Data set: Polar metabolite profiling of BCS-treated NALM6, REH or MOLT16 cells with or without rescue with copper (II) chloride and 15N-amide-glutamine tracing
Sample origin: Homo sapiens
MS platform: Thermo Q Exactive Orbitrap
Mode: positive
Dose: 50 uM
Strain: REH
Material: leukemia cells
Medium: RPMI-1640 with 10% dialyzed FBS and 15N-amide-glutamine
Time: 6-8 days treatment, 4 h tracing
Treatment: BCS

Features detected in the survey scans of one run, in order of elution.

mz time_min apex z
388.056 2.74 3.6e5 -
283.091 2.74 3.5e5 -
221.056 2.74 3.0e5 -
343.076 2.74 1.3e5 -
824.647 2.74 1.2e5 -
124.063 2.76 8.9e5 -
312.114 2.76 2.0e5 -
300.089 2.76 1.4e5 -
163.148 2.76 1.2e5 -
543.067 2.76 1.2e5 -
299.086 2.79 4.1e5 -
298.095 2.79 3.2e5 -
151.050 2.79 1.7e5 -
234.077 2.79 1.7e5 -
150.027 2.79 1.5e5 -
252.105 2.81 1.3e5 -
506.086 2.81 1.3e5 -
206.066 2.84 3.1e5 -
267.097 2.84 1.6e5 -
128.107 2.84 1.2e5 -
297.133 2.84 1.1e5 -
250.118 2.86 2.6e5 -
190.061 2.86 1.3e5 -
278.074 2.89 2.5e5 -
278.112 2.89 2.0e5 -
208.154 2.89 1.8e5 -
265.070 2.89 1.4e5 -
110.024 2.89 1.2e5 -
202.181 2.89 1.2e5 -
131.060 2.89 1.0e5 -
85.076 2.91 6.6e5 -
101.071 2.91 5.9e5 -
112.087 2.91 5.1e5 -
152.082 2.91 3.6e5 -
337.102 2.91 3.4e5 -
126.066 2.91 3.0e5 -
523.080 2.91 2.9e5 -
269.076 2.91 2.5e5 -
118.050 2.91 2.4e5 -
110.071 2.91 2.0e5 -
